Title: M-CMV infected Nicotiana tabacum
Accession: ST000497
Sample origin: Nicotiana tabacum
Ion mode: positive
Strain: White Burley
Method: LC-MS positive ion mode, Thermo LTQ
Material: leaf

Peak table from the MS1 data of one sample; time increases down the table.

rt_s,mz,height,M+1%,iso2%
326,481.8,2.7e4,-,-
326,615.3,1.6e4,-,-
326,593.8,1.5e4,43,-
326,848.0,1.4e4,-,-
326,931.7,6.2e4,-,-
326,95.2,5.4e4,-,-
326,620.5,3.6e4,29,-
326,752.6,2.2e4,-,-
326,314.3,1.5e4,-,-
326,588.4,1.4e4,-,-
326,300.3,4.1e4,-,-
326,882.8,2.1e4,-,-
326,819.8,1.5e4,-,-
326,488.5,1.5e4,-,-
326,192.6,1.4e4,-,-
327,532.4,6.7e4,-,-
327,294.9,3.4e4,-,-
327,916.3,1.8e4,68,-
327,861.7,1.8e4,-,-
328,766.0,4.6e4,-,-
328,518.6,2.1e4,-,-
328,258.3,1.8e4,-,-
328,696.3,3.5e4,-,-
328,591.6,1.9e4,-,-
328,891.0,1.4e4,-,-
329,322.4,7.1e4,-,-
329,299.1,5.5e4,-,-
329,321.4,4.3e4,-,-
329,627.0,3.1e4,-,-
329,704.2,1.7e4,-,-
329,179.4,1.6e4,-,-
329,397.2,4.5e4,17,-
329,302.3,4.3e4,-,-
329,558.9,4.3e4,-,-
329,601.7,3.2e4,-,-
329,233.3,2.4e4,-,-
329,231.3,2.4e4,-,-
329,628.4,2.2e4,-,-
329,215.4,2.0e4,-,-
329,878.5,1.4e4,-,-
330,868.3,2.5e4,-,-
330,613.5,1.9e4,-,-
330,608.1,1.6e4,-,-
330,394.4,1.5e4,-,-
330,542.6,1.9e4,-,-
330,777.9,1.7e4,-,-
330,747.8,1.6e4,43,-
330,617.5,1.5e4,-,-
331,520.5,5.1e4,-,-
331,745.6,4.6e4,34,-
331,317.3,4.3e4,-,-
331,890.3,2.5e4,75,-
331,615.8,1.6e4,-,-
331,414.5,1.4e4,-,-
331,776.8,1.4e4,-,-
331,384.4,6.2e4,34,-
331,553.8,6.1e4,57,-
331,586.5,1.8e4,49,-
331,924.6,1.8e4,-,-
331,659.5,1.7e4,-,-
331,953.8,1.6e4,78,-
331,345.3,1.5e4,-,-
331,927.8,1.5e4,83,-
332,780.7,7.5e4,65,-
332,723.8,3.5e4,45,-
332,288.4,3.1e4,-,-
332,902.6,2.6e4,-,-
332,862.8,2.5e4,-,-
332,328.3,2.5e4,-,-
332,905.7,2.4e4,-,-
332,590.6,2.2e4,-,-
332,685.0,1.6e4,-,-
332,985.5,1.6e4,-,-
332,769.0,4.1e4,-,-
332,793.7,4.0e4,-,-
332,370.3,3.8e4,-,-
332,677.8,3.5e4,57,-
332,635.7,2.0e4,-,-
332,779.9,2.0e4,-,-
332,672.2,1.9e4,-,-
332,718.2,1.7e4,-,-
332,896.8,1.7e4,-,-
332,546.6,1.7e4,-,-
332,838.5,1.5e4,-,-
332,726.1,1.5e4,-,-
332,847.8,2.4e4,-,-
332,932.9,2.2e4,-,-
332,882.0,2.2e4,-,-
332,923.7,1.8e4,-,-
332,855.5,1.5e4,-,-
332,959.5,1.5e4,-,-
333,520.6,3.3e4,-,-
333,815.8,2.4e4,-,-
333,782.6,2.0e4,49,-
333,239.3,1.8e4,-,-
333,172.1,1.5e4,-,-
334,958.3,3.3e4,-,-
334,836.8,2.4e4,71,-
334,763.8,2.3e4,-,-
334,375.4,2.2e4,-,-
334,863.3,1.9e4,-,-
334,468.4,1.4e4,-,-
334,918.7,1.4e4,-,-
334,668.3,1.9e4,-,-
334,913.5,1.5e4,-,-
335,903.9,3.9e4,68,-
335,854.9,2.3e4,-,-
335,761.9,1.7e4,-,-
335,299.4,2.7e4,-,-
335,846.8,2.1e4,-,-
335,824.7,2.0e4,-,-
335,192.3,1.6e4,-,-
335,158.3,1.5e4,-,-
335,898.8,1.5e4,-,-
335,485.3,1.5e4,-,-
335,907.0,3.4e4,-,-
335,295.3,2.8e4,-,-
335,802.9,1.6e4,-,-
335,341.4,1.6e4,-,-
336,329.4,5.8e4,-,-
336,289.3,5.7e4,-,-
336,494.0,3.2e4,-,-
336,272.3,2.9e4,-,-
336,879.1,2.4e4,-,-
336,999.6,2.1e4,-,-
336,875.8,2.1e4,-,-
336,717.8,2.1e4,74,-
336,843.7,2.0e4,-,-
336,611.4,1.9e4,-,-
336,730.0,1.6e4,-,-
336,795.7,1.5e4,-,-
336,826.6,1.4e4,-,-
336,885.1,4.6e4,-,-
336,331.5,3.8e4,-,-
336,717.6,3.4e4,46,-
336,315.4,3.1e4,-,-
336,852.7,2.6e4,-,-
336,600.6,2.3e4,-,-
336,877.9,2.2e4,-,-
336,738.8,2.2e4,-,-
336,844.8,2.1e4,-,-
336,716.0,1.9e4,-,-
336,684.6,1.8e4,-,-
336,919.8,1.8e4,71,-
336,883.8,1.8e4,-,-
336,892.5,1.6e4,89,-
336,719.5,1.4e4,-,-
336,974.7,1.4e4,-,-
337,721.8,7.4e4,50,-
337,337.4,3.9e4,-,-
337,766.8,3.8e4,-,-
337,863.7,3.0e4,77,-
337,789.9,2.7e4,-,-
337,859.7,2.6e4,-,-
337,716.8,2.6e4,-,-
337,925.8,2.6e4,70,-
337,850.8,2.3e4,-,-
337,556.6,2.2e4,53,-
337,845.7,2.0e4,-,-
337,706.9,1.9e4,-,-
337,799.4,1.8e4,-,-
337,949.6,1.7e4,74,-
337,788.8,1.7e4,-,-
337,640.6,1.7e4,66,-
337,832.7,1.7e4,-,-
337,787.8,1.6e4,-,-
337,698.5,1.5e4,-,-
337,517.7,1.4e4,-,-
337,686.6,1.4e4,-,-
337,122.8,6.2e4,-,-
337,159.0,5.1e4,-,-
337,879.5,4.7e4,-,-
337,309.2,4.4e4,-,-
337,853.9,4.4e4,-,-
337,904.8,4.0e4,-,-
337,866.9,3.6e4,67,-
337,424.5,3.3e4,-,-
337,429.6,3.1e4,-,-
337,291.3,3.0e4,-,-
337,327.3,2.9e4,-,-
337,259.4,2.8e4,-,-
337,991.8,2.6e4,-,-
337,373.4,2.6e4,-,-
337,313.5,2.4e4,-,-
337,352.5,2.4e4,-,-
337,865.8,2.4e4,-,-
337,820.7,2.4e4,-,-
337,512.5,2.3e4,-,-
337,993.9,2.0e4,44,-
337,856.0,2.0e4,-,-
337,367.6,1.9e4,-,-
337,775.7,1.9e4,74,-
337,858.7,1.8e4,-,-
337,899.9,1.8e4,-,-
337,369.3,1.8e4,-,-
337,288.2,1.7e4,-,-
337,345.7,1.7e4,-,-
337,630.0,1.6e4,-,-
337,958.0,1.6e4,-,-
337,929.1,1.5e4,-,-
337,825.7,1.5e4,-,-
337,669.6,1.5e4,-,-
338,377.5,5.4e4,28,-
338,292.3,5.0e4,-,-
338,372.4,4.9e4,-,-
338,380.4,4.0e4,-,-
338,308.2,3.4e4,-,-
338,297.2,2.8e4,-,-
338,851.9,2.3e4,-,-
338,385.6,2.1e4,-,-
338,844.4,2.0e4,-,-
338,861.8,1.7e4,-,-
338,834.0,1.5e4,-,-
338,942.4,1.4e4,-,-
338,336.3,3.3e4,-,-
338,895.9,1.7e4,-,-
339,848.5,3.7e4,-,-
339,765.9,3.6e4,-,-
339,286.5,1.8e4,-,-
339,270.4,5.3e4,-,-
339,351.4,4.3e4,-,-
339,731.7,2.0e4,-,-
339,371.4,1.7e4,-,-
340,449.6,3.8e4,42,-
340,743.7,1.7e4,-,-
340,346.3,5.2e4,-,-
340,427.3,2.8e4,33,-
340,272.3,2.5e4,-,-
340,787.8,2.2e4,-,-
340,284.4,1.5e4,-,-
341,853.0,2.0e4,-,-
341,667.7,1.6e4,-,-
341,413.3,2.9e4,-,-
341,797.8,2.2e4,-,-
341,896.0,2.0e4,-,-
341,816.6,1.7e4,-,-
341,788.8,1.6e4,-,-
341,806.8,1.6e4,-,-
341,761.7,1.6e4,-,-
342,271.3,6.3e4,-,-
342,881.9,4.0e4,-,-
342,895.7,2.0e4,-,-
342,930.7,2.0e4,-,-
342,892.8,1.8e4,-,-
342,873.7,1.8e4,-,-
342,992.6,1.6e4,-,-
342,984.2,1.5e4,-,-
342,982.0,1.4e4,94,-
342,300.5,6.1e4,-,-
342,785.7,3.4e4,-,-
342,381.4,2.8e4,38,-
342,905.9,2.6e4,69,-
342,322.5,2.3e4,-,-
342,664.3,2.3e4,-,-
342,884.8,1.8e4,-,-
342,668.9,1.6e4,-,-
342,764.1,1.6e4,-,-
342,897.6,1.5e4,-,-
343,829.7,4.5e4,53,-
343,903.3,2.4e4,-,-
343,611.4,1.7e4,-,-
343,601.5,1.5e4,58,-
343,600.9,1.4e4,-,-
343,278.6,5.9e4,-,-
343,829.9,4.7e4,50,-
343,825.8,3.3e4,66,-
343,946.5,2.7e4,-,-
343,233.1,1.7e4,-,-
343,723.7,1.5e4,-,-
344,613.5,2.6e4,-,-
344,836.8,2.6e4,58,-
344,683.6,1.8e4,-,-
344,989.8,1.7e4,75,-
344,317.3,1.5e4,-,-
344,86.3,7.4e4,-,-
344,686.2,5.9e4,59,-
344,832.1,5.8e4,78,-
344,834.2,4.8e4,-,-
344,357.4,2.6e4,-,-
344,878.6,2.3e4,-,-
344,569.2,2.2e4,-,-
344,617.7,2.0e4,-,-
344,614.5,1.9e4,50,-
344,668.0,1.9e4,-,-
344,334.1,1.5e4,-,-
345,705.8,4.2e4,-,-
345,448.4,3.8e4,-,-
345,835.9,2.8e4,-,-
345,568.4,2.2e4,-,-
345,912.7,2.1e4,-,-
345,877.6,1.4e4,-,-
345,897.9,1.4e4,-,-
345,975.7,3.4e4,67,-
345,822.7,2.8e4,-,-
345,783.8,2.6e4,-,-
345,872.7,2.2e4,-,-
345,837.4,1.9e4,-,-
345,821.9,1.8e4,-,-
345,846.7,1.7e4,-,-
345,845.4,1.5e4,-,-
345,981.0,1.5e4,-,-
345,940.5,1.4e4,-,-
345,881.3,7.2e4,-,-
345,282.5,7.1e4,18,16
345,890.3,6.0e4,-,-
345,612.4,4.2e4,-,-
345,891.7,3.0e4,-,-
345,913.9,2.8e4,-,-
345,859.8,2.3e4,-,-
345,911.8,2.2e4,-,-
345,882.8,2.1e4,70,-
345,668.4,2.1e4,-,-
346,854.0,3.4e4,-,-
346,633.6,2.6e4,-,-
346,946.8,2.4e4,83,-
346,963.8,2.4e4,-,-
346,634.4,2.2e4,-,-
346,630.0,1.9e4,-,-
346,299.2,1.6e4,-,-
346,817.8,1.5e4,-,-
346,945.1,1.5e4,-,-
346,935.7,1.4e4,-,-
346,421.2,7.2e4,-,-
346,699.3,4.5e4,-,-
346,905.4,2.8e4,-,-
346,962.8,2.3e4,-,-
346,949.2,2.3e4,53,-
346,836.6,2.0e4,-,-
346,946.0,1.8e4,-,-
346,677.2,1.4e4,-,-
347,783.0,1.7e4,-,-
347,817.0,1.6e4,-,-
347,965.6,1.5e4,-,-
347,777.2,3.0e4,-,-
347,363.2,1.9e4,-,-
347,796.0,1.5e4,-,-
348,773.5,4.3e4,-,-
348,827.8,2.6e4,-,-
348,872.9,2.1e4,-,-
348,979.9,2.0e4,-,-
348,907.0,1.9e4,-,-
348,998.2,1.4e4,-,-
348,789.9,3.1e4,-,-
348,973.8,2.4e4,64,-
348,835.7,2.2e4,-,-
348,228.2,1.7e4,-,-
349,893.5,1.6e4,-,-
349,920.9,1.5e4,-,-
349,584.5,1.4e4,-,-
349,905.0,3.6e4,-,-
349,882.2,3.6e4,-,-
349,374.2,2.9e4,-,-
349,379.4,2.1e4,38,-
349,929.8,2.0e4,57,-
349,749.8,1.7e4,68,-
349,879.1,2.9e4,-,-
349,850.9,2.6e4,-,-
349,524.6,2.2e4,-,-
349,854.9,2.1e4,-,-
349,872.0,1.9e4,-,-
349,844.7,1.6e4,-,-
349,540.4,1.4e4,-,-
350,774.5,3.9e4,-,-
350,900.8,2.3e4,-,-
350,826.3,1.9e4,-,-
350,122.2,1.7e4,-,-
350,914.8,3.2e4,-,-
350,935.8,2.8e4,-,-
350,977.9,2.2e4,54,-
350,873.7,1.6e4,-,-
350,838.6,1.6e4,-,-
350,866.9,1.5e4,80,-
351,860.9,2.1e4,-,-
351,95.4,5.8e4,-,-
351,904.1,4.5e4,-,-
351,804.7,3.6e4,-,-
351,295.1,2.5e4,-,-
351,408.3,2.5e4,38,-
351,764.8,2.4e4,-,-
351,937.7,2.2e4,-,-
351,610.5,1.8e4,-,-
351,742.5,1.4e4,-,-
351,369.5,1.4e4,-,-
351,796.9,1.4e4,-,-
352,782.8,7.0e4,50,-
352,813.8,6.8e4,54,28
352,360.2,4.7e4,29,-
352,854.5,4.0e4,-,-
352,902.8,3.2e4,-,-
352,852.0,2.4e4,-,-
352,924.8,2.4e4,-,-
352,906.4,1.9e4,-,-
352,320.3,1.6e4,-,-
352,429.6,1.9e4,-,-
353,922.0,2.1e4,88,-
353,322.6,1.8e4,-,-
353,931.1,1.4e4,-,-
353,951.9,4.3e4,74,-
353,874.0,1.9e4,-,-
353,760.4,1.4e4,-,-
